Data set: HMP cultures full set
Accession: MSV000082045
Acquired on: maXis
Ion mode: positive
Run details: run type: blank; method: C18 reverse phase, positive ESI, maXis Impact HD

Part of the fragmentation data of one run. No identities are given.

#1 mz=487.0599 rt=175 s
105.0195[1263]
120.0246[420]
129.0080[836]
130.0036[516]
132.0175[4185]
133.0201[507]
188.0542[6089]
189.0562[930]
215.0367[10000]
216.0393[1183]
229.0230[1523]
230.0278[440]
245.0472[1985]
246.0506[499]
272.0309[802]
273.0298[4392]
274.0315[927]
374.0291[4114]
375.0323[1140]
441.0780[464]
469.0585[421]
487.0597[5557]

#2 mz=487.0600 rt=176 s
105.0190[832]
127.0246[402]
129.0094[431]
130.0043[604]
132.0181[5713]
146.0268[506]
188.0547[5493]
189.0568[632]
215.0373[10000]
216.0391[1115]
229.0255[1606]
245.0483[2695]
273.0301[4993]
274.0332[901]
374.0287[4194]
375.0320[987]
487.0600[4851]

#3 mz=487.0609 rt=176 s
105.0199[562]
116.0161[447]
120.0240[606]
130.0044[477]
132.0178[3777]
188.0545[4861]
189.0565[691]
215.0372[10000]
216.0406[894]
229.0250[1072]
245.0482[2119]
272.0317[599]
273.0307[4509]
274.0316[683]
374.0304[4556]
375.0323[872]
487.0603[4895]

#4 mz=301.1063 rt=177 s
84.0405[6387]
85.0432[276]
85.0606[751]
95.0384[379]
129.0412[4980]
130.0246[3267]
147.0432[2864]
155.0654[257]
181.9901[321]
186.0623[770]
238.1072[443]
267.0305[289]
283.1094[257]
284.1061[340]
301.1065[10000]

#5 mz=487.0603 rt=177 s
86.0555[1039]
105.0209[1281]
116.0154[1534]
120.0246[1044]
130.0036[897]
132.0178[4832]
146.0257[763]
188.0553[5449]
189.0579[665]
215.0377[10000]
216.0411[1223]
229.0286[1085]
229.0433[1138]
245.0502[2732]
257.0078[643]
272.0319[1299]
273.0314[5430]
274.0322[1066]
374.0306[4016]
375.0382[807]
469.0603[647]
487.0610[5244]

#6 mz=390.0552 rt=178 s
86.0554[668]
105.0200[628]
117.0023[485]
120.0241[3354]
121.0285[443]
130.0038[1044]
131.0100[421]
132.0183[4746]
188.0547[9648]
189.0571[888]
231.0396[883]
245.0498[2439]
273.0313[4512]
274.0352[604]
277.0233[10000]
278.0269[886]
390.0565[7422]

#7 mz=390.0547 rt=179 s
86.0544[1499]
116.0124[627]
117.0032[654]
120.0246[2903]
129.0117[640]
130.0028[872]
131.0093[654]
132.0187[6074]
158.0216[1254]
159.0181[695]
174.0466[1226]
188.0564[10000]
189.0584[695]
223.0366[668]
228.0278[654]
245.0490[1840]
257.0144[640]
273.0302[3162]
277.0245[9048]
278.0313[1458]
291.0334[858]
390.0542[6226]

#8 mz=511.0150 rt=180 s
130.0040[4099]
131.0063[428]
227.0114[6860]
228.0150[1105]
229.0472[1998]
254.9931[10000]
255.9960[1824]
282.9741[4268]
283.9771[780]
379.9824[846]

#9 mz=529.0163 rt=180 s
130.0037[5098]
131.0076[445]
227.0116[10000]
228.0136[1245]
229.0474[2383]
254.9933[9678]
255.9953[1661]
282.9751[5210]
283.9772[829]
379.9805[1140]

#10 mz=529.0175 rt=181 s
130.0039[3770]
227.0112[8311]
228.0150[1086]
229.0474[2788]
230.0524[479]
254.9931[10000]
255.9969[1793]
282.9755[5566]
283.9778[926]
379.9814[1396]

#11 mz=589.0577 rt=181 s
133.9602[932]
150.9795[2781]
162.9735[1637]
183.9898[918]
219.0097[2418]
229.0475[2881]
236.0287[3708]
237.0289[557]
264.0104[2888]
265.0145[420]
326.0547[10000]
327.0564[1814]

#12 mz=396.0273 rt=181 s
86.0553[746]
126.0318[812]
137.9909[680]
140.0043[680]
154.0150[962]
154.0504[2361]
185.0193[1935]
194.0272[2842]
194.9971[912]
195.0561[718]
212.0191[4854]
213.0234[818]
223.0393[10000]
224.0415[1227]
229.0462[3770]
251.0196[2300]
279.0045[4250]
280.0045[1155]
350.0459[1199]
353.0297[1858]
354.0397[724]
396.0240[1609]

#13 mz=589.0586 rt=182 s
133.9621[641]
150.9796[1774]
162.9736[764]
183.9899[739]
219.0104[1549]
229.0477[1758]
236.0288[3657]
237.0289[487]
244.9989[446]
264.0104[3157]
265.0126[528]
326.0548[10000]
327.0581[1909]

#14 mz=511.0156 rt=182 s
86.0549[451]
120.0268[554]
130.0045[4917]
131.0062[673]
227.0116[8608]
228.0152[1346]
229.0478[1859]
230.0501[451]
244.9980[1317]
254.9938[10000]
255.9992[1171]
282.9764[4263]
283.9788[551]
379.9854[641]

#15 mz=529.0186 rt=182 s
86.0558[2146]
110.0203[522]
115.0011[575]
116.0143[676]
120.0242[522]
130.0043[3850]
155.0095[1326]
183.0654[479]
227.0114[6245]
228.0165[1182]
229.0488[7856]
230.0524[500]
239.0216[554]
254.9930[10000]
255.9978[1725]
267.0099[490]
282.9749[5269]
296.0216[511]
302.0070[548]
376.0423[500]
379.9839[1603]
522.0580[485]

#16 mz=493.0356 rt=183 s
124.0174[560]
137.9907[474]
154.0512[660]
194.0273[10000]
195.0291[959]
215.0388[1238]
223.0399[6138]
224.0425[699]
251.0226[2031]
269.0240[594]
279.0036[9502]
280.0066[1624]
348.0294[2852]
349.0341[466]
376.0104[3152]
377.0133[743]
447.0527[1613]
493.0352[2175]

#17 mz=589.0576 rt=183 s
86.0555[1649]
116.0136[534]
120.0229[497]
130.0030[713]
133.9613[1100]
150.9805[1753]
151.9629[522]
162.9752[1655]
183.0648[434]
183.9904[1027]
195.0243[471]
215.0401[2435]
219.0103[2004]
229.0482[3235]
230.0507[559]
236.0302[2795]
237.0306[764]
244.9971[434]
264.0134[2244]
316.0440[449]
326.0542[10000]
327.0588[1625]

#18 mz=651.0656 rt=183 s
129.9890[462]
147.0078[1317]
215.0392[408]
244.0158[10000]
245.0164[1027]
309.0363[1342]
408.0584[578]

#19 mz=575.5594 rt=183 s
84.0049[1202]
86.0563[3660]
98.0515[2223]
101.0220[2094]
116.0172[1895]
120.0241[2534]
195.0222[2949]
197.0718[4006]
198.0719[1177]
199.0142[2966]
215.0385[4333]
217.0320[2959]
225.0548[4109]
226.9960[4092]
229.0484[4160]
245.0011[3037]
342.0207[3149]
344.0209[10000]
345.0246[1895]
455.0499[3857]
456.0503[1229]
474.5158[1566]

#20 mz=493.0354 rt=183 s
124.0182[788]
137.9900[515]
154.0504[602]
194.0272[9663]
195.0305[1117]
215.0390[1289]
223.0402[5967]
224.0425[683]
251.0212[2019]
269.0241[564]
279.0039[10000]
280.0067[1400]
348.0294[2551]
349.0317[554]
376.0107[3352]
377.0163[634]
447.0516[1610]
448.0549[437]
493.0347[1969]

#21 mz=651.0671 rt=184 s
86.0554[531]
147.0075[1436]
215.0359[472]
229.0482[687]
244.0157[10000]
245.0180[950]
309.0379[1438]
408.0618[834]

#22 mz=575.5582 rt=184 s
86.0548[4487]
98.0496[5073]
116.0162[2325]
120.0251[9375]
154.0126[2656]
167.0405[2563]
181.0162[3149]
197.0745[6025]
199.0149[4321]
199.0516[3149]
215.0375[3718]
217.0294[3535]
225.0563[3479]
226.9984[4268]
229.0079[2510]
229.0491[9360]
245.0052[5625]
314.0384[2161]
326.0573[2949]
342.0194[2820]
344.0214[10000]
455.0563[4944]

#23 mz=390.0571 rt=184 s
105.0208[692]
117.0116[442]
119.0164[688]
120.0250[2438]
130.0042[938]
132.0191[5083]
133.0204[549]
144.0140[546]
188.0556[10000]
189.0588[1421]
231.0415[815]
245.0513[2496]
273.0331[3352]
277.0259[8530]
278.0276[1125]
390.0573[4998]

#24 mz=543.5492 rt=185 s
86.0566[1116]
116.0166[10000]
119.9997[2191]
120.9829[585]
212.0166[408]
215.0361[410]
223.0416[516]
227.9978[432]
229.0490[3530]
233.0310[2849]
234.0332[632]
261.0118[875]
367.0306[405]
473.0536[454]
532.9953[464]

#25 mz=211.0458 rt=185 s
81.0336[367]
86.0598[312]
87.0523[205]
98.0128[269]
114.0362[291]
126.0689[226]
133.0122[215]
134.0177[345]
138.0273[1951]
138.0629[701]
140.0809[151]
153.0274[356]
154.0018[1346]
154.0349[1142]
167.0773[323]
180.0576[194]
183.0648[970]
188.9520[345]
194.9157[269]
195.9868[280]
202.9871[194]
211.0457[10000]

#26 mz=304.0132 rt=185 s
86.0563[1666]
118.0059[1256]
119.0186[1589]
120.0252[1307]
129.0045[1512]
144.0127[1743]
146.0329[1794]
170.9882[1743]
171.9950[2358]
188.0533[3052]
198.0014[1384]
214.0468[3025]
227.9968[1461]
229.9740[10000]
234.0428[3896]
258.0276[2539]
260.0291[4204]
261.0335[1743]
286.0088[5127]
287.0144[1666]
302.0119[1307]
304.0151[3845]

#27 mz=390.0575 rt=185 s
86.0558[522]
120.0247[1262]
130.0043[457]
132.0192[2295]
188.0559[8149]
189.0587[1006]
231.0412[652]
245.0508[2191]
246.0524[440]
273.0328[3596]
274.0356[525]
277.0261[10000]
278.0279[1489]
390.0576[5967]

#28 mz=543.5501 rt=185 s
86.0563[703]
116.0164[5176]
119.9981[680]
120.0257[796]
151.9996[1886]
154.0515[1594]
180.0183[5454]
181.0212[582]
182.0340[641]
195.0592[1777]
223.0407[10000]
224.0441[940]
229.0467[2025]
233.0339[1229]
251.0229[9282]
252.0251[1311]
261.0095[587]
263.0157[639]
279.0037[5874]
280.0069[1458]
376.0152[1053]
541.0134[1337]

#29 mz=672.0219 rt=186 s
86.0560[1274]
116.0168[2371]
120.0241[950]
183.0630[3625]
211.0464[4824]
215.9401[848]
229.0485[2147]
230.0063[1279]
231.0173[1139]
233.9433[4866]
244.0129[969]
245.0186[809]
251.9446[2812]
318.9916[5405]
319.9923[698]
326.0557[10000]
327.0575[1609]
346.9736[3020]
347.9754[945]
443.9810[3911]
557.0142[1081]
558.0155[868]

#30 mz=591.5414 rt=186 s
86.0569[4844]
116.0173[2954]
120.0262[5171]
132.9980[1562]
150.9802[1813]
154.0488[3125]
155.0084[1469]
183.0660[1953]
197.0393[1375]
211.0443[2250]
215.0390[5015]
216.9987[1562]
217.0321[1453]
227.0068[1562]
229.0479[6123]
230.0058[10000]
244.0163[1344]
245.0072[1516]
264.0121[2546]
326.0564[5845]
344.0283[1859]
583.0466[1843]
